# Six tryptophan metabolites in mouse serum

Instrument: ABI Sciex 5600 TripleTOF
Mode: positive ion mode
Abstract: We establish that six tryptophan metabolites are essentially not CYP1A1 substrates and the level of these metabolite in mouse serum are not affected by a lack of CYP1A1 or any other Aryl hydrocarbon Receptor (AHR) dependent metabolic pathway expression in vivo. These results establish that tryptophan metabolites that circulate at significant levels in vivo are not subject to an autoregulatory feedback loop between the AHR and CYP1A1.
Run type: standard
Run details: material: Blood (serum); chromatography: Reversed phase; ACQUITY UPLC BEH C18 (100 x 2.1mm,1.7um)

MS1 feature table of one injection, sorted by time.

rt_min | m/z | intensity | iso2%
10.28 | 371.3142 | 7.8e1 | -
10.32 | 117.9341 | 3.9e2 | -
10.32 | 293.1368 | 2.3e2 | -
10.32 | 261.1301 | 2.2e2 | -
10.32 | 367.2657 | 1.5e2 | -
10.32 | 241.8832 | 1.5e2 | -
10.32 | 265.1825 | 1.4e2 | -
10.32 | 809.5842 | 1.4e2 | -
10.32 | 345.1454 | 1.3e2 | -
10.32 | 249.1126 | 1.2e2 | -
10.32 | 245.1007 | 1.2e2 | -
10.32 | 212.8807 | 1.2e2 | -
10.32 | 275.1615 | 9.8e1 | -
10.32 | 225.9136 | 8.9e1 | -
10.36 | 279.1570 | 9.7e1 | -
10.36 | 235.1299 | 6.0e1 | -
10.36 | 87.9360 | 5.7e1 | -
10.40 | 277.1398 | 7.9e1 | -
10.40 | 167.0713 | 6.2e1 | -
10.40 | 327.0762 | 5.6e1 | -
10.45 | 205.0852 | 6.0e1 | -
10.49 | 236.1624 | 5.0e2 | -
10.49 | 214.1803 | 2.7e2 | -
10.49 | 403.1839 | 1.4e2 | -
10.49 | 393.2092 | 9.9e1 | -
10.49 | 153.1271 | 8.0e1 | -
10.49 | 79.0206 | 5.8e1 | -
10.49 | 239.1270 | 5.4e1 | -
10.53 | 207.1358 | 1.9e2 | -
10.53 | 366.1395 | 1.7e2 | -
10.53 | 301.0753 | 1.2e2 | -
10.53 | 140.9936 | 1.2e2 | -
10.53 | 227.1287 | 8.8e1 | -
10.53 | 127.9602 | 7.5e1 | -
10.62 | 213.1453 | 4.6e2 | -
10.62 | 229.1418 | 8.7e1 | -
10.62 | 199.0940 | 8.5e1 | -
10.62 | 114.0907 | 5.1e1 | -
10.62 | 61.0072 | 4.9e1 | -
10.62 | 183.0998 | 4.7e1 | -
10.66 | 186.9557 | 3.4e2 | -
10.66 | 181.0846 | 2.1e2 | -
10.66 | 437.2360 | 2.0e2 | -
10.66 | 812.6053 | 1.8e2 | -
10.66 | 131.9674 | 1.5e2 | -
10.66 | 114.9712 | 1.4e2 | -
10.66 | 251.1259 | 1.3e2 | -
10.66 | 141.0698 | 1.1e2 | -
10.66 | 412.7764 | 9.7e1 | -
10.66 | 307.1870 | 6.3e1 | -
10.66 | 367.2071 | 6.2e1 | -
10.66 | 327.1789 | 4.9e1 | -
10.66 | 212.8806 | 4.7e1 | -
10.71 | 239.0889 | 4.5e2 | -
10.71 | 392.2897 | 3.8e2 | -
10.71 | 137.9637 | 1.8e2 | -
10.71 | 373.1792 | 1.7e2 | -
10.71 | 183.0742 | 1.2e2 | -
10.71 | 62.8655 | 9.8e1 | -
10.71 | 253.9092 | 8.8e1 | -
10.71 | 77.3430 | 8.4e1 | -
10.71 | 139.9867 | 8.3e1 | -
10.71 | 136.0609 | 3.8e1 | -
10.75 | 234.0984 | 2.3e2 | -
10.75 | 237.1092 | 2.2e2 | -
10.75 | 56.0114 | 1.8e2 | -
10.75 | 359.2039 | 1.7e2 | -
10.75 | 53.8437 | 1.5e2 | -
10.75 | 285.1303 | 1.4e2 | -
10.75 | 331.8839 | 1.4e2 | -
10.75 | 313.9066 | 1.2e2 | -
10.75 | 286.9190 | 9.8e1 | -
10.75 | 223.0939 | 7.6e1 | -
10.75 | 219.1731 | 7.1e1 | -
10.75 | 117.9588 | 6.7e1 | -
10.75 | 191.0668 | 5.9e1 | -
10.75 | 160.9609 | 5.5e1 | -
10.75 | 165.0907 | 5.3e1 | -
10.75 | 148.9323 | 4.6e1 | -
10.79 | 227.1260 | 4.3e2 | -
10.84 | 527.2974 | 9.3e1 | -
10.84 | 323.1838 | 7.3e1 | -
10.84 | 56.1555 | 7.2e1 | -
10.84 | 223.9891 | 5.2e1 | -
10.84 | 353.2316 | 4.8e1 | -
10.84 | 337.2331 | 4.1e1 | -
10.88 | 261.1095 | 4.4e2 | -
10.88 | 323.1462 | 6.8e1 | -
10.88 | 239.1640 | 5.9e1 | -
10.88 | 69.0441 | 5.7e1 | -
10.88 | 91.0538 | 4.7e1 | -
10.88 | 52.0052 | 3.3e1 | -
10.92 | 125.0933 | 6.0e1 | -
10.92 | 279.1237 | 5.9e1 | -
10.92 | 285.1684 | 5.0e1 | -
10.97 | 313.1646 | 8.9e1 | -
10.97 | 253.1405 | 8.6e1 | -
11.01 | 61.0394 | 1.7e2 | -
11.01 | 329.1572 | 1.4e2 | -
11.01 | 481.2631 | 9.2e1 | -
11.01 | 191.1048 | 7.5e1 | -
11.01 | 276.1216 | 4.5e1 | -
11.05 | 193.1587 | 2.3e2 | -
11.05 | 233.1502 | 2.3e2 | -
11.05 | 353.1578 | 1.6e2 | -
11.05 | 171.1002 | 1.2e2 | -
11.05 | 401.1603 | 1.1e2 | -
11.05 | 229.1391 | 1.0e2 | -
11.05 | 387.2355 | 9.4e1 | -
11.05 | 290.8580 | 8.6e1 | -
11.05 | 215.0887 | 7.9e1 | -
11.05 | 157.0836 | 7.0e1 | -
11.05 | 381.1894 | 5.8e1 | -
11.10 | 373.2190 | 5.6e2 | -
11.10 | 195.1006 | 2.3e2 | -
11.10 | 522.3493 | 2.0e2 | -
11.10 | 527.2892 | 1.9e2 | -
11.10 | 782.5708 | 1.9e2 | -
11.10 | 335.2207 | 1.7e2 | -
11.10 | 186.9816 | 1.5e2 | -
11.10 | 211.0935 | 1.3e2 | -
11.10 | 371.3170 | 9.9e1 | -
11.10 | 285.8799 | 8.7e1 | -
11.10 | 263.1622 | 8.4e1 | -
11.10 | 309.1656 | 8.2e1 | -
11.10 | 441.2088 | 5.8e1 | -
11.10 | 245.0995 | 4.8e1 | -
11.14 | 149.0223 | 2.8e2 | -
11.14 | 237.1463 | 9.0e1 | -
11.14 | 277.1399 | 8.6e1 | -
11.14 | 253.1798 | 6.6e1 | -
11.14 | 499.2029 | 5.9e1 | -
11.14 | 297.1687 | 5.7e1 | -
11.14 | 503.2967 | 5.4e1 | -
11.14 | 377.0886 | 5.0e1 | -
11.14 | 351.0969 | 4.7e1 | -
11.18 | 447.2914 | 1.6e2 | -
11.22 | 271.0937 | 5.2e2 | -
11.27 | 294.1710 | 1.9e2 | -
11.27 | 331.2064 | 1.1e2 | -
11.27 | 545.3401 | 7.5e1 | -
11.27 | 80.0488 | 3.7e1 | -
11.31 | 295.8527 | 6.8e1 | -
11.31 | 102.0907 | 4.4e1 | -
11.35 | 96.9604 | 5.5e2 | -
11.35 | 261.1326 | 3.2e2 | -
11.35 | 275.1615 | 2.1e2 | -
11.35 | 301.1396 | 2.1e2 | -
11.35 | 371.0982 | 1.5e2 | -
11.35 | 657.2302 | 1.5e2 | -
11.35 | 339.1747 | 1.5e2 | -
11.35 | 133.9287 | 1.4e2 | -
11.35 | 525.2873 | 1.4e2 | -
11.35 | 311.1812 | 1.2e2 | -
11.35 | 536.1641 | 1.1e2 | -
11.35 | 370.8344 | 1.1e2 | -
11.35 | 101.9635 | 8.0e1 | -
11.35 | 274.0900 | 7.4e1 | -
11.35 | 167.0714 | 5.1e1 | -
11.35 | 165.0897 | 5.1e1 | -
11.35 | 227.1832 | 4.5e1 | -
11.40 | 281.0521 | 4.4e2 | -
11.40 | 173.0782 | 3.1e2 | -
11.40 | 393.2946 | 2.2e2 | -
11.40 | 204.0980 | 1.8e2 | -
11.40 | 355.1080 | 1.8e2 | -
11.40 | 341.0924 | 1.7e2 | -
11.40 | 253.1442 | 1.7e2 | -
11.40 | 357.1871 | 1.6e2 | -
11.40 | 295.1872 | 1.6e2 | -
11.40 | 393.2078 | 1.5e2 | -
11.40 | 240.1928 | 1.4e2 | -
11.40 | 214.1797 | 1.3e2 | -
11.40 | 108.9611 | 1.1e2 | -
11.40 | 67.0209 | 9.6e1 | -
11.40 | 174.9544 | 8.2e1 | -
11.40 | 223.0955 | 7.0e1 | -
11.40 | 191.9336 | 6.5e1 | -
11.40 | 91.0542 | 5.9e1 | -
11.40 | 225.1090 | 5.8e1 | -
11.40 | 77.3426 | 4.4e1 | -
11.40 | 94.9652 | 3.4e1 | -
11.44 | 208.9434 | 5.1e2 | -
11.44 | 782.5659 | 2.8e2 | -
11.44 | 366.1384 | 1.9e2 | -
11.44 | 315.1786 | 1.5e2 | -
11.44 | 327.0761 | 1.4e2 | -
11.44 | 209.1151 | 1.3e2 | -
11.44 | 249.1444 | 1.3e2 | -
11.44 | 387.1998 | 1.2e2 | -
11.44 | 141.0692 | 9.9e1 | -
11.44 | 205.0843 | 8.3e1 | -
11.44 | 72.0807 | 8.1e1 | -
11.44 | 125.0928 | 7.5e1 | -
11.44 | 307.1864 | 5.8e1 | -
11.48 | 79.9963 | 4.7e1 | -
11.53 | 131.9668 | 9.9e1 | -
11.53 | 323.1789 | 8.4e1 | -
11.57 | 55.0087 | 2.2e2 | -
11.57 | 341.1582 | 2.1e2 | -
11.57 | 329.1613 | 9.6e1 | -
11.61 | 209.0796 | 4.7e1 | -
11.66 | 329.1564 | 1.6e2 | -
11.66 | 371.1006 | 1.5e2 | -
11.66 | 227.1250 | 1.2e2 | -
11.66 | 193.1216 | 1.1e2 | -
11.66 | 311.1463 | 9.5e1 | -
11.66 | 241.8831 | 9.2e1 | -
11.66 | 61.0072 | 5.8e1 | -
11.66 | 177.0899 | 5.2e1 | -
11.66 | 216.0857 | 5.1e1 | -
11.70 | 383.1810 | 3.4e2 | -
11.70 | 268.1882 | 3.0e2 | -
11.70 | 211.1696 | 2.7e2 | -
11.70 | 193.1584 | 2.1e2 | -
11.70 | 273.2535 | 1.9e2 | -
11.70 | 293.8549 | 1.9e2 | -
11.70 | 331.8843 | 1.6e2 | -
11.70 | 266.1519 | 1.5e2 | -
11.70 | 275.8894 | 1.5e2 | -
11.70 | 384.3155 | 1.4e2 | -
11.70 | 373.1813 | 1.2e2 | -
11.70 | 235.1297 | 1.1e2 | -
11.70 | 353.1551 | 1.1e2 | -
11.70 | 332.0947 | 9.6e1 | -
11.70 | 209.9409 | 8.4e1 | -
11.70 | 175.1477 | 8.1e1 | -
11.70 | 159.1146 | 7.5e1 | -
11.70 | 80.0487 | 5.5e1 | -
11.74 | 158.1534 | 8.8e2 | -
11.74 | 303.8840 | 3.2e2 | -
11.74 | 301.1392 | 1.8e2 | -
11.74 | 314.1462 | 1.6e2 | -
11.74 | 249.1082 | 1.3e2 | -
11.74 | 265.1411 | 1.1e2 | -
11.74 | 265.1055 | 1.1e2 | -
11.74 | 548.2689 | 1.0e2 | -
11.74 | 212.8809 | 1.0e2 | -
11.74 | 91.5048 | 6.6e1 | -
11.74 | 109.1001 | 5.6e1 | -
11.79 | 281.0515 | 9.1e2 | -
11.79 | 359.2006 | 5.8e1 | -
11.79 | 139.1096 | 5.3e1 | -
11.83 | 255.0578 | 8.5e1 | -
11.83 | 213.1467 | 8.3e1 | -
11.87 | 279.0951 | 1.3e2 | -
11.87 | 546.3538 | 1.1e2 | -
11.87 | 229.1402 | 7.8e1 | -
11.92 | 125.9651 | 8.7e1 | -
11.92 | 311.1837 | 8.5e1 | -
11.96 | 225.1478 | 1.6e2 | -
12.00 | 227.1648 | 3.3e2 | -
12.00 | 425.1662 | 2.0e2 | -
12.00 | 331.2096 | 2.0e2 | -
12.00 | 323.1826 | 1.3e2 | -
12.00 | 277.1404 | 1.3e2 | -
12.00 | 393.3002 | 1.2e2 | -
12.00 | 281.1732 | 1.2e2 | -
12.00 | 363.0746 | 1.1e2 | -
12.00 | 358.1985 | 1.1e2 | -
12.04 | 479.2969 | 8.9e1 | -
12.04 | 251.1252 | 8.2e1 | -
12.04 | 421.2581 | 7.4e1 | -
12.09 | 253.1795 | 1.7e2 | -
12.09 | 437.2351 | 1.7e2 | -
12.09 | 223.1316 | 1.3e2 | -
12.09 | 393.2087 | 1.1e2 | -
12.09 | 249.1478 | 8.1e1 | -
12.13 | 266.1717 | 3.8e2 | -
12.13 | 471.2328 | 2.8e2 | -
12.13 | 184.0576 | 2.4e2 | -
12.13 | 261.1111 | 2.2e2 | -
12.13 | 267.1551 | 2.1e2 | -
12.13 | 307.1525 | 1.4e2 | -
12.13 | 295.1903 | 9.7e1 | -
12.13 | 129.0539 | 8.9e1 | -
12.17 | 500.2752 | 4.6e2 | -
12.17 | 389.2511 | 2.2e2 | -
12.17 | 414.2671 | 2.1e2 | -
12.17 | 384.1876 | 2.1e2 | -
12.17 | 355.1103 | 2.1e2 | -
12.17 | 285.1300 | 2.0e2 | -
12.17 | 341.1580 | 1.9e2 | -
12.17 | 567.3167 | 1.7e2 | -
12.17 | 321.1670 | 1.6e2 | -
12.17 | 295.2257 | 1.1e2 | -
12.17 | 169.0854 | 8.3e1 | -
12.17 | 351.1843 | 7.9e1 | -
12.22 | 770.5975 | 2.3e2 | -
12.22 | 524.2792 | 2.0e2 | -
12.22 | 125.0926 | 1.2e2 | -
12.22 | 117.9584 | 1.2e2 | -
12.22 | 790.6170 | 1.2e2 | -
12.22 | 191.1050 | 1.1e2 | -
12.26 | 332.2060 | 9.0e2 | -
12.26 | 304.1757 | 2.8e2 | -
12.26 | 113.0593 | 2.5e2 | -
12.30 | 149.0225 | 6.6e2 | -
12.30 | 348.2004 | 3.7e2 | -
12.39 | 223.0624 | 4.4e2 | -
12.39 | 325.2003 | 2.5e2 | -
12.39 | 383.1798 | 2.2e2 | -
12.39 | 443.2143 | 1.8e2 | -
12.39 | 335.1571 | 1.4e2 | -
12.39 | 237.1079 | 1.3e2 | -
12.43 | 529.2607 | 5.1e2 | -
12.43 | 128.9555 | 2.0e2 | -
12.43 | 547.3554 | 1.3e2 | -
12.43 | 365.1908 | 1.1e2 | -
12.48 | 239.1629 | 2.0e2 | -
12.52 | 373.1876 | 2.0e2 | -
12.52 | 227.1261 | 1.5e2 | -
12.56 | 369.2242 | 2.0e2 | -
12.56 | 253.1045 | 1.6e2 | -
12.56 | 309.1651 | 1.5e2 | -
12.56 | 356.2786 | 1.5e2 | -
12.61 | 877.5720 | 5.3e2 | -
12.61 | 366.1389 | 2.6e2 | -
12.65 | 217.1044 | 3.6e2 | -
12.65 | 195.1012 | 2.4e2 | -
12.65 | 241.1043 | 1.9e2 | -
12.69 | 523.3594 | 4.6e2 | -
12.69 | 848.5515 | 4.0e2 | -
12.69 | 136.1125 | 1.9e2 | -
12.74 | 826.5664 | 6.0e2 | -
12.74 | 808.0705 | 5.0e2 | -
12.74 | 525.2775 | 2.3e2 | -
12.74 | 932.5006 | 2.3e2 | -
12.74 | 816.8185 | 2.2e2 | -
12.74 | 427.2630 | 2.0e2 | -
12.78 | 436.2540 | 7.4e2 | -
12.78 | 758.1685 | 3.3e2 | -
12.78 | 803.0562 | 3.3e2 | -
12.78 | 735.5714 | 3.3e2 | -
12.78 | 802.5844 | 3.0e2 | -
12.78 | 138.9787 | 2.4e2 | -
12.82 | 769.5695 | 1.0e3 | -
12.82 | 901.5699 | 5.1e2 | -
12.82 | 504.3022 | 4.2e2 | -
12.82 | 903.5265 | 3.6e2 | -
12.82 | 235.1684 | 3.0e2 | -
12.82 | 881.4979 | 2.6e2 | -
12.86 | 350.2522 | 7.1e2 | -
12.86 | 849.5528 | 3.6e2 | -
12.86 | 320.1638 | 3.4e2 | -
12.86 | 186.2214 | 3.0e2 | -
12.91 | 795.5692 | 9.7e2 | -
12.91 | 792.5481 | 7.3e2 | -
12.91 | 425.7775 | 4.8e2 | -
12.91 | 408.7555 | 4.2e2 | -
12.91 | 226.1800 | 4.1e2 | -
12.91 | 678.4314 | 2.9e2 | -
12.91 | 932.5221 | 2.7e2 | -
12.91 | 99.9684 | 2.3e2 | -
12.95 | 819.5854 | 9.7e2 | -
12.95 | 851.5579 | 8.9e2 | -
12.95 | 801.5478 | 6.8e2 | -
12.95 | 310.1353 | 6.2e2 | -
12.95 | 759.5629 | 5.8e2 | -
12.95 | 569.3385 | 5.7e2 | -
12.95 | 523.3505 | 5.2e2 | -
12.99 | 891.5451 | 7.5e2 | -
12.99 | 868.5377 | 7.4e2 | -
12.99 | 384.8279 | 6.7e2 | -
12.99 | 862.5118 | 6.6e2 | -
12.99 | 870.5464 | 5.9e2 | -
12.99 | 816.8244 | 5.8e2 | -
12.99 | 331.2096 | 5.2e2 | -
12.99 | 840.5194 | 4.8e2 | -
12.99 | 420.7645 | 4.1e2 | -
12.99 | 293.2100 | 2.5e2 | -
12.99 | 182.9617 | 2.5e2 | -
12.99 | 90.5065 | 2.4e2 | -
13.04 | 798.0889 | 9.4e2 | -
13.04 | 341.1751 | 6.9e2 | -
13.04 | 893.5527 | 6.9e2 | -
13.04 | 746.5599 | 4.8e2 | -
13.04 | 518.3239 | 3.8e2 | -
13.04 | 376.2321 | 3.6e2 | -
13.08 | 909.5018 | 1.0e3 | -
13.08 | 577.5178 | 6.6e2 | -
13.08 | 351.2147 | 5.3e2 | -
13.08 | 822.0531 | 5.3e2 | -
13.08 | 389.2475 | 4.7e2 | -
13.12 | 434.7603 | 9.7e2 | -
13.12 | 627.5330 | 8.3e2 | -
13.12 | 903.5169 | 6.1e2 | -
13.12 | 150.1272 | 3.3e2 | -
13.17 | 897.0987 | 9.2e2 | -
13.17 | 817.5753 | 9.1e2 | -
13.17 | 446.2634 | 8.6e2 | -
13.17 | 404.7874 | 8.4e2 | -
13.17 | 447.2696 | 5.2e2 | -
13.17 | 814.0698 | 5.0e2 | -
13.17 | 392.2277 | 4.0e2 | -
13.17 | 373.2222 | 3.9e2 | -
13.21 | 479.3361 | 1.0e3 | -
13.21 | 848.5504 | 8.4e2 | -
13.21 | 878.5729 | 7.9e2 | -
13.21 | 469.1876 | 6.5e2 | -
